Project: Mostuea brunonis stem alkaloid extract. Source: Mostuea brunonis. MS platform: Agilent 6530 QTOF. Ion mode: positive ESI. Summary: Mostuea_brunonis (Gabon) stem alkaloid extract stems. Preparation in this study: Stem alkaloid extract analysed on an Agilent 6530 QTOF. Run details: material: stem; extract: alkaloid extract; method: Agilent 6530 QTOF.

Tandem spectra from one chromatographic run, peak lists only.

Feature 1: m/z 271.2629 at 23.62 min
238.0112	999
230.0905	771
231.0999	750
103.0785	548
255.0935	482
125.9770	474
259.0804	369
252.0869	337
228.0749	306
200.0622	275
242.0791	264
217.0763	260
248.0737	259
246.7227	251
230.1328	202
181.0916	189
107.0061	185
182.0795	184

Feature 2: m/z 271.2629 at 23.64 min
227.0694	999
128.0443	869
163.0482	539
203.0681	531
214.0622	392
175.0537	390
231.0853	300
245.2039	230
228.0893	230
229.0887	220
213.0587	169
231.1185	161
164.0515	159
239.1354	145
203.1013	131
254.7818	124
140.0433	120
163.1059	112

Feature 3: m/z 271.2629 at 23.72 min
117.0528	999
190.0615	838
204.0758	651
255.0892	531
229.0732	481
115.0191	447
210.0056	386
242.1112	366
190.9077	358
240.0659	336
162.8635	277
241.0856	276
219.0894	266
200.9774	240
189.0616	230
230.1030	228
139.0471	225
216.0756	212

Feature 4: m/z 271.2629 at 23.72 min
216.0804	999
214.0653	779
187.0560	600
200.0567	556
115.0533	421
189.0674	394
217.0880	389
177.0461	371
131.0725	273
202.0847	179
132.9003	159
200.2506	159
115.0936	140
164.2090	135
240.0777	122
219.1951	115
200.0909	114
127.0490	94

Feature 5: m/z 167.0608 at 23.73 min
114.0322	999
113.0362	725
102.0405	584
112.0254	356
115.0499	306
139.0433	228
116.0371	158
128.9640	126
110.0069	117
138.0357	65
113.1178	58
102.1339	53
138.0650	44
156.0285	34
131.8334	30

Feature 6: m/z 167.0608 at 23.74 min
113.0362	999
100.0162	684
111.0288	487
128.0508	392
133.8808	325
140.0447	312
113.1141	169
115.0255	103
103.8708	83
115.0665	72
153.9557	62

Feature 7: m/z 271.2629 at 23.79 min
216.0747	999
230.0848	454
217.0736	419
173.1052	386
255.0742	328
256.0816	316
159.0749	300
153.0731	248
103.0569	220
185.9340	220
220.0961	201
215.0801	189
191.0806	177
102.0406	165
247.0959	165
255.1132	162
205.0757	155
203.9833	152

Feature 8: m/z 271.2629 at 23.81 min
128.0576	999
162.0461	705
102.0429	568
202.0608	524
267.0835	504
241.0726	450
128.9068	431
164.0504	416
201.0728	409
117.0520	360
251.0731	344
214.0611	270
115.0532	243
268.0761	211
220.1355	210
229.0752	208
200.0536	201
228.0626	193

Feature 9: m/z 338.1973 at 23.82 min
180.0779	999
120.0768	936
205.0807	915
130.0591	899
190.0648	724
106.0597	686
107.0705	608
217.0774	592
191.0675	587
127.0552	554
165.0673	533
154.0654	498
129.0600	492
166.0683	492
117.0514	489
103.0481	485
189.0638	484
115.0424	444

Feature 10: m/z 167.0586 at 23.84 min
102.0413	999
129.0509	841
115.0530	642
163.0450	445
140.0483	353
139.0446	216
151.0547	190
102.0974	131
124.0296	123
124.0631	111
115.1494	104
102.1336	75
127.0428	55
115.1031	53

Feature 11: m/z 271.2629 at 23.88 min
195.0186	999
104.9785	855
129.0618	667
257.0941	602
191.0791	591
178.0686	582
218.0802	543
206.0773	521
231.0815	459
241.2956	350
217.0917	342
256.0848	301
203.0702	298
216.0820	285
202.0683	272
168.0596	245
253.0687	229
259.0940	223

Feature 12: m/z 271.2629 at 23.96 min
231.1031	999
167.0629	779
134.9711	666
260.0947	614
224.0557	590
230.0889	585
142.0629	572
242.0797	546
227.0645	520
217.0790	480
214.0651	445
189.0715	405
228.0663	339
210.8103	309
218.7741	272
154.0720	250
162.0249	242
203.0560	228

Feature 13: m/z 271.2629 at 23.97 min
241.0808	999
138.9409	818
177.0649	696
141.0471	684
255.0905	624
171.9495	619
180.0782	617
126.0464	587
143.0724	528
140.0502	445
102.0422	423
151.0535	416
189.0714	359
256.0967	354
227.0738	354
219.0776	333
115.0506	281
172.9901	280

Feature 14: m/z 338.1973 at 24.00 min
122.0952	999
120.0784	469
218.0927	345
108.0765	276
180.0860	253
172.0932	183
144.0787	145
156.0731	144
110.0928	143
111.0686	141
105.0281	140
208.1049	136
195.0894	130
168.0796	129
217.0897	124
232.1011	116
181.0999	114
170.0812	114

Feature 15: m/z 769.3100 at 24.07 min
122.0930	999
180.0967	475
307.1534	397
181.1015	388
337.1863	342
182.1162	312
223.1314	283
324.1704	263
280.1842	254
338.2006	250
123.0934	197
161.0788	171
246.1269	148
107.0685	144
295.1485	143
296.1618	137
158.0967	134
144.0782	133

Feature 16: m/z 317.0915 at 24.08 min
299.0793	999
271.0814	761
243.0880	256
300.0851	249
194.0923	112
207.0858	102
215.0598	100
242.0852	92
149.0185	73
111.0768	70
272.0903	63
157.0904	63
188.0583	61
241.0573	56
117.0524	50
273.0922	50
204.0873	47
219.0896	47

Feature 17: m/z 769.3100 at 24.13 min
122.0964	999
180.0966	640
338.1912	422
223.1297	339
195.1227	265
209.1087	234
123.0969	230
306.1616	217
305.1721	214
224.1319	213
193.1100	207
182.1098	203
222.1249	191
248.1259	185
208.1239	178
337.1915	169
174.0898	149
274.1112	141

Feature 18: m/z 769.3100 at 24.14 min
122.0941	999
180.0996	276
181.1024	265
123.0969	216
182.1167	216
144.0750	202
134.0947	192
222.1250	159
194.0968	131
155.0820	121
146.0924	117
158.0842	113
192.0966	111
108.0468	108
218.0976	106
337.1903	105
277.1648	102
166.1055	94

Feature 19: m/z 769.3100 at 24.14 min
122.0949	999
123.0983	415
180.0964	234
194.0921	218
107.0706	174
234.1176	169
106.0612	156
130.0635	156
120.0787	152
169.0793	149
233.1082	149
208.1042	145
246.1232	138
247.1044	126
219.1040	120
207.0965	119
223.0602	113
247.1539	106

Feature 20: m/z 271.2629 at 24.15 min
126.0374	999
117.0611	568
111.0772	400
230.0908	344
142.0594	324
269.1030	308
119.0470	297
258.1222	283
194.1036	260
257.1032	220
122.9764	199
211.0493	185
228.9440	165
130.0619	164
254.0897	164
128.0501	157
111.9800	144
241.0737	123

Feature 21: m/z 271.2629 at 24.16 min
178.0754	999
167.0659	606
215.0735	585
256.0673	582
152.0571	550
201.0635	522
151.0488	467
204.0750	453
155.0613	402
228.0870	317
229.0872	310
206.0647	281
130.9959	237
217.0927	222
128.0564	213
269.0978	202
217.1347	197
152.0966	193

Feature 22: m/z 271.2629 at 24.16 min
127.0507	999
228.0768	582
212.0571	376
215.0910	241
242.0816	209
202.0620	170
152.0546	157
149.0395	154
143.0591	136
176.0565	91
175.0597	88
203.0927	76
200.0601	74
127.1268	64
202.1371	63
217.0630	54
202.1953	47
175.1588	42

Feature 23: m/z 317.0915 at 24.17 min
241.0773	999
271.0860	677
140.0460	659
270.0713	547
214.0596	487
154.0625	449
218.0882	399
242.0793	394
216.0775	370
203.0675	341
222.0804	325
206.0776	299
105.0326	287
156.0737	280
204.0769	273
167.0661	268
144.0777	250
188.0543	221

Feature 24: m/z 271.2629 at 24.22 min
189.0636	999
165.0674	740
164.0568	531
115.0559	511
266.0774	506
126.0469	419
154.0707	380
139.0543	345
254.0855	317
215.0821	305
191.0744	243
255.1142	226
117.0733	225
256.1039	216
204.0707	197
269.0903	164
222.2727	156
115.0888	117

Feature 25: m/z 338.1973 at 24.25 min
122.0959	999
143.0715	581
107.0710	307
117.0623	301
144.0824	286
270.0717	267
217.0873	246
180.0788	230
155.0727	230
195.1010	224
134.0969	215
168.0735	207
156.0732	207
192.0777	201
249.1000	201
193.0841	199
181.0829	195
123.0992	190

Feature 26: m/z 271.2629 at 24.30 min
161.1115	999
117.0717	477
219.0992	467
185.0256	443
260.0882	437
214.0696	417
191.0567	400
180.0777	359
216.0740	342
232.8270	336
231.0780	331
257.0746	325
254.0966	317
242.0898	283
199.0059	270
214.0990	260
129.0576	252
252.0909	249

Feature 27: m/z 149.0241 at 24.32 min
127.0534	999
101.0370	180
110.9811	146
127.1096	96

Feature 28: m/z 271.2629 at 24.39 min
154.0671	999
220.0490	841
259.0791	439
170.9335	417
229.0879	394
211.9545	394
241.0944	390
232.0791	341
211.1272	323
130.0560	317
218.0889	297
228.0767	265
236.8597	264
128.0313	263
123.0138	232
228.1116	184
199.0590	167
247.2216	156

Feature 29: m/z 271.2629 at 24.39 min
152.0639	999
102.0448	661
247.0789	642
143.0738	617
215.0731	473
190.0566	409
116.9333	379
188.1169	349
169.0658	288
243.0970	288
188.1443	253
142.0663	247
126.9708	228
152.1120	210
105.0687	189
169.1047	151
186.0090	149
143.1124	131

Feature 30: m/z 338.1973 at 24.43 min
120.0826	999
107.0743	966
115.0523	685
218.0945	662
144.0770	529
193.0804	500
191.0766	451
130.0634	443
205.0802	395
108.0838	387
204.0835	375
186.0414	335
180.0838	290
129.0681	286
165.0552	273
230.0998	271
217.0857	269
190.0650	258

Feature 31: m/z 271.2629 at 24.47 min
230.0936	999
228.0244	425
240.0723	355
144.0904	319
210.9813	292
143.0700	264
233.0866	241
117.0602	236
231.1071	219
242.0974	173
130.0622	150
115.0837	140
205.0920	129
187.0708	125
254.1039	119
133.0667	103
229.0792	99
187.0465	92

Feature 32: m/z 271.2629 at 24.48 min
115.0504	999
255.0856	844
216.0729	626
130.0693	620
142.9293	617
140.0459	579
189.0607	458
100.9512	416
269.1028	396
139.0540	389
111.0931	378
166.0748	301
167.0718	298
132.0792	273
257.8610	265
191.0941	264
127.0555	238
145.1230	209

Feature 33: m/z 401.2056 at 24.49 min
122.0974	999
144.0811	465
169.0814	423
188.0639	423
128.0635	379
170.0879	364
208.2453	363
120.0788	354
152.1035	349
167.0864	339
203.0768	327
248.1378	273
177.0788	272
208.1287	243
241.0938	239
270.1114	234
217.0932	231
182.1233	224

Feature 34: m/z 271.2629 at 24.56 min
140.0485	999
130.0722	664
244.0870	588
116.0631	554
172.9864	491
150.9728	456
191.0706	410
115.0518	404
254.0932	310
218.0819	281
241.3025	267
196.9700	255
230.0898	247
126.9826	200
113.0380	178
255.0847	175
248.1131	158
126.9558	156

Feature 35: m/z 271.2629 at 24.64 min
143.0614	999
210.1259	895
104.9772	774
128.0578	768
207.1051	708
105.0688	642
231.0968	562
217.0812	495
168.0555	485
144.0750	450
140.0422	417
230.0958	403
256.0851	402
186.9303	310
239.0808	301
243.0919	248
185.9271	196
183.8829	181

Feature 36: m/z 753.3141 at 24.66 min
122.0940	999
182.1135	549
180.0982	368
181.1056	339
341.1679	323
323.1649	290
158.1002	271
134.0912	234
280.1180	234
174.0938	220
308.1554	196
170.0918	195
275.1200	191
265.1644	189
170.0356	187
277.1618	185
307.1443	177
355.1726	177

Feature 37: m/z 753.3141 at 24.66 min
122.0943	999
168.0953	591
123.0964	442
180.0982	399
122.1222	319
140.0959	305
158.0909	257
166.0840	228
182.0928	228
292.1269	214
249.0967	212
248.1086	202
276.1247	195
144.0785	186
218.0920	185
156.0793	183
182.1202	183
251.1225	171

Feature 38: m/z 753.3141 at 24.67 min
122.0926	999
180.0810	464
182.0892	198
232.1102	196
145.0785	174
236.0902	166
108.0777	165
219.0932	151
130.0672	142
120.0795	139
192.0980	134
308.1207	114
220.1066	111
218.0912	109
193.0822	108
179.0910	107
154.0612	101
168.0685	99

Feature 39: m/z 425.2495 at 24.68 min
194.0931	999
221.1187	742
172.0703	589
281.0646	572
346.1146	497
181.0824	482
204.0798	470
144.0808	460
304.1123	457
180.0604	447
204.0195	423
140.9235	404
136.0678	381
227.0592	361
263.1111	288
154.9634	288
147.0563	287
425.2431	266

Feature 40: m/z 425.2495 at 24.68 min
128.0473	999
108.0753	885
205.0886	859
181.0894	855
272.1310	713
145.0749	511
152.0581	471
146.0559	439
117.0673	434
162.0954	395
116.0552	376
220.1002	367
251.1100	349
154.0623	328
237.1254	326
318.1160	299
108.0387	279
183.0867	270

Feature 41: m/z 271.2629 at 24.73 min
140.9805	999
167.0663	947
116.9271	902
179.0663	785
217.0946	512
246.0933	420
107.0875	402
190.0685	396
233.0789	339
115.0517	333
204.0810	313
258.0948	293
160.1066	272
243.0972	261
202.9093	252
191.0816	245
257.1156	212
263.2345	189

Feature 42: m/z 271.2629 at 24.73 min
203.0749	999
218.0857	435
141.9414	301
229.0843	293
242.0947	289
203.1615	278
115.0479	222
166.0673	171
257.0985	168
255.0982	168
214.0582	165
216.0839	153
217.0879	152
130.0555	149
115.0706	147
188.0554	133
256.1053	107
191.0741	104

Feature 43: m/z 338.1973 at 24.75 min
120.0770	999
143.0728	910
130.0618	769
205.0868	755
218.0947	679
206.0876	624
156.0761	528
181.0750	483
115.0509	432
127.0468	426
107.0681	422
117.0550	414
131.0726	408
215.0752	402
122.0966	378
178.0738	374
129.0614	366
128.0569	345

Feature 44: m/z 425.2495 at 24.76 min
108.0424	999
172.0719	895
190.0585	884
242.0940	733
251.1080	726
128.0454	681
296.1571	657
183.0268	650
277.1102	642
175.1114	602
256.0858	543
369.1806	487
177.0643	453
110.0516	433
107.0102	416
184.0980	386
374.7735	362
223.0458	354

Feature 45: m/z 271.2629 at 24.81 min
243.1015	999
103.0743	883
144.0830	762
168.0535	726
102.0439	669
214.0553	584
217.0776	512
128.0600	483
127.0457	466
249.0997	431
258.0971	399
107.0810	398
257.0948	396
160.9846	371
167.0694	358
146.9341	344
229.1026	344
151.0478	339

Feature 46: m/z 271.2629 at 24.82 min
189.0668	999
141.0686	725
102.0312	352
152.0412	256
203.0734	255
113.0400	237
176.0665	179
163.0476	174
170.9472	145
140.0436	136
114.0321	125
225.8711	123
222.7663	116
189.1893	109
102.0633	107
140.8359	85
244.0794	78
141.1156	64

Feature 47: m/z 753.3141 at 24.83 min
122.0954	999
166.0871	229
182.1116	210
338.1936	171
223.1326	165
146.0940	136
123.0968	135
181.1028	125
339.1994	109
194.1102	103
306.1692	98
296.1547	97
180.0989	95
337.1891	92
179.0927	84
307.1548	82
246.1231	77
172.1114	76

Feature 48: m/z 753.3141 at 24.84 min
122.0967	999
157.0813	183
180.1011	171
218.0920	142
107.0700	129
208.1073	124
169.0839	112
192.0918	102
193.0993	99
144.0797	94
266.1233	91
166.0863	89
123.1007	85
194.1072	79
158.0951	79
120.0794	75
220.0981	69
190.0883	62

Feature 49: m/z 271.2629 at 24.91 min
201.0708	999
165.0626	653
242.0931	608
223.0512	564
255.0983	523
228.0803	467
176.0534	300
200.0559	299
132.9121	283
216.0767	244
257.0688	234
214.0691	201
189.0741	195
201.1161	155
116.0917	155
127.0490	146
100.0907	145
176.0845	145

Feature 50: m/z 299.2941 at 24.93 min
154.0637	999
243.0954	652
121.0658	540
192.0712	449
130.0600	350
256.0861	347
106.0674	333
183.0421	317
287.0812	286
144.0849	274
200.9068	211
210.9486	196
121.1059	188
178.0455	163
103.0849	157
133.0539	139
281.1037	139
118.0598	135

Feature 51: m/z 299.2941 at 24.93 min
167.0579	999
206.1063	401
180.0853	317
195.1024	311
256.0748	295
240.0766	275
110.0011	255
139.9486	190
101.0336	185
241.0951	184
284.9453	172
227.0743	165
231.1747	165
106.0502	141
139.9778	128
208.0060	123
166.0652	120
235.1642	114

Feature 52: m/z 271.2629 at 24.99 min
175.0464	999
146.9835	852
168.0432	818
201.9998	726
128.0483	624
190.0609	585
203.0723	572
216.0695	313
230.0927	312
243.1051	274
168.0950	263
242.0964	255
108.0927	248
107.0845	232
142.9416	203
269.1028	202
243.1424	202
175.0892	195

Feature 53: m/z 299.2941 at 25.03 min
153.0533	999
177.0562	796
202.0670	475
113.9840	433
116.0007	347
203.0684	291
143.1129	255
189.0546	215
116.9322	214
110.0324	173
143.1493	165
110.0542	147
116.0339	130
153.1639	127
275.9329	126
116.9598	124
189.0882	114
203.1065	106

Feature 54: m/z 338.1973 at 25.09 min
122.0984	999
107.0707	599
108.0746	537
168.0739	506
230.0905	450
217.0743	435
120.0790	422
218.0959	418
192.0771	403
128.0581	400
130.0621	374
180.0807	346
154.0626	314
193.0854	314
104.0512	292
115.0512	256
165.0721	245
121.0887	243

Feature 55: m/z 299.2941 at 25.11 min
118.0633	999
164.0539	975
190.0713	520
107.0725	352
206.0836	250
140.0572	214
204.0770	194
216.0759	186
189.0539	158
290.9684	139
258.3188	122
190.1281	108
128.0475	105
203.2537	102
151.8468	95
114.0370	87
230.9247	80
164.1227	75

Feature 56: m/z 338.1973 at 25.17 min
122.0910	999
145.0814	694
219.0972	669
108.0795	652
208.1090	583
156.0779	560
192.0897	488
167.0743	426
107.0714	353
324.9912	320
323.1131	313
299.0796	303
218.0920	295
130.0630	284
144.0738	279
109.0978	268
168.0772	263
307.1855	261

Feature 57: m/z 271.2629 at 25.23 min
230.0976	999
115.0505	650
210.9475	482
103.0745	462
256.1043	370
190.0601	299
144.0767	259
116.9296	219
205.0861	217
209.1055	205
230.1484	170
152.0559	158
229.0834	146
247.1194	135
218.0835	120
151.0685	110
217.0852	106
117.0683	94

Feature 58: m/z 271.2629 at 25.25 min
202.0721	999
151.0507	989
191.0699	677
165.0681	554
115.0484	534
189.0753	390
164.0466	311
127.0527	309
266.2783	224
140.0426	197
191.1246	190
152.0561	185
188.7871	174
204.0784	157
165.1540	126
262.0297	102
116.9454	87
227.1059	86

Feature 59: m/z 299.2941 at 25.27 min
246.0892	999
226.0848	483
126.9665	459
176.0295	448
228.0864	380
117.0487	377
216.0690	324
117.9448	265
166.0403	224
211.9469	202
155.0675	188
130.0711	170
260.0138	168
176.0606	167
103.0660	150
252.9881	149
205.0938	108
228.1566	102

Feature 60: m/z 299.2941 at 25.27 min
180.0842	999
218.0825	924
243.0980	618
158.9831	504
114.0273	490
236.9693	380
255.1349	377
166.0462	348
105.0413	312
137.0228	297
268.0781	273
192.0767	252
102.0460	239
216.0690	217
131.0581	208
268.1065	200
204.0777	196
237.0086	173

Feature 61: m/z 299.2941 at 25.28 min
154.0572	999
139.0540	476
167.0759	442
139.0762	345
190.0602	217
103.0600	214
178.0845	195
295.1299	188
183.0938	166
154.0998	143
119.0939	113
241.0919	109
139.1339	83
154.1681	78
226.0669	61
119.1219	60
183.1519	60
154.1418	60

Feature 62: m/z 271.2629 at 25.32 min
144.0810	999
130.0637	847
248.9779	632
103.0741	629
121.1015	547
180.0778	433
216.0703	303
261.1374	269
219.0952	226
206.0790	195
213.9464	187
105.0135	169
243.0914	161
239.1002	158
240.0778	152
239.9682	148
239.9384	137
202.0761	136

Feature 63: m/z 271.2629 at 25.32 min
128.0630	999
174.9844	664
115.0580	541
229.0952	535
193.0687	492
113.9666	481
226.0816	350
179.0721	284
102.0410	260
144.9444	234
218.0666	225
116.0483	198
228.0591	194
128.1178	193
216.9948	189
131.9271	188
241.0894	187
127.0515	154

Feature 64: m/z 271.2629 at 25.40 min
117.0528	999
158.0816	474
144.0819	427
217.0796	387
206.1118	310
105.0646	244
179.0866	230
257.0842	217
255.0835	212
218.0910	204
167.0578	202
130.9707	168
119.8691	163
216.9951	162
108.0849	148
246.1284	131
180.0854	127
122.0195	127

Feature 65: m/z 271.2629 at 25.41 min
116.0604	999
116.9308	801
243.0822	386
219.0868	366
117.0597	364
245.0957	331
263.0525	314
109.0645	309
138.8871	290
217.0863	246
116.9625	216
226.0750	212
258.8140	195
202.0635	188
245.1450	180
127.0545	179
216.1348	153
263.1035	129

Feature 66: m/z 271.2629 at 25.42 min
104.9811	999
128.0591	563
133.0701	517
229.0930	461
258.1095	450
100.9457	448
188.0572	418
167.0659	412
225.0727	328
190.0600	327
116.0437	303
140.0500	276
151.0475	272
151.0688	259
174.0533	218
229.1859	207
228.0726	184
158.8925	174

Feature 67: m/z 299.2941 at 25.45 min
101.0352	999
189.0634	624
131.0668	427
217.0817	403
102.0477	378
117.0511	343
229.0907	335
174.8779	333
241.1065	333
163.0537	293
151.0513	284
203.0654	230
114.0461	215
232.9988	209
152.0590	198
101.1052	130
178.0761	129
139.0488	128

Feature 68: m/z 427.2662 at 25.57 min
232.0860	999
298.1390	811
314.7080	769
136.0768	677
136.1085	659
144.0749	585
135.0866	578
210.1264	562
131.0718	537
245.0895	489
182.0683	450
204.0820	447
316.1042	446
261.1290	434
110.9712	423
223.0899	411
130.0629	379
172.0666	372

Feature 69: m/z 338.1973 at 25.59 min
122.0961	999
120.0815	190
123.1000	124
144.0786	121
193.0921	113
116.0536	102
180.1035	91
107.0720	85
167.0745	82
178.0881	80
156.0831	78
121.0826	70
217.0836	69
208.1093	69
181.0975	66
124.1066	66
207.0974	65
155.0737	64

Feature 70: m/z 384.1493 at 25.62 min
167.0704	999
204.0793	544
154.0665	374
203.0634	339
191.0750	330
217.0867	309
192.0807	290
168.0696	284
153.0643	274
231.0862	261
183.0887	258
107.0668	257
178.0766	257
219.0912	256
169.0681	252
130.0658	246
103.0532	238
230.0927	230

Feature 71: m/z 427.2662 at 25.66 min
130.0590	999
180.0694	744
306.1433	607
194.0624	575
120.0784	532
404.1886	428
182.0992	420
248.1034	395
220.0748	378
296.1021	352
128.0614	289
118.0626	285
175.0930	276
205.0907	264
204.0786	251
231.1045	247
233.0777	235
285.7537	235

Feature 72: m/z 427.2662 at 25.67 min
167.0690	999
206.0797	941
245.0708	842
165.0652	712
178.0693	698
268.0622	634
190.0673	538
193.0726	510
168.0717	493
192.0800	476
217.0860	474
115.0517	447
135.0112	431
203.0702	404
188.0569	398
139.0609	361
171.0689	318
151.0585	304

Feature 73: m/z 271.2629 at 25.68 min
230.0948	999
115.0527	719
154.0688	492
228.0734	409
143.0882	382
174.9855	374
241.0751	360
256.1122	344
127.0498	326
216.0793	317
255.0917	303
190.0726	293
189.0635	250
142.9211	226
105.0740	213
242.1096	212
254.0965	207
101.0351	207

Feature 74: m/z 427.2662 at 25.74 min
260.1339	999
121.0862	898
144.0821	814
171.0897	483
295.1292	473
260.0962	412
166.1211	358
248.1459	358
220.1131	326
355.1124	325
365.1241	320
127.0538	271
105.0732	269
178.0855	261
226.0733	252
189.0735	251
190.0597	248
292.0973	222
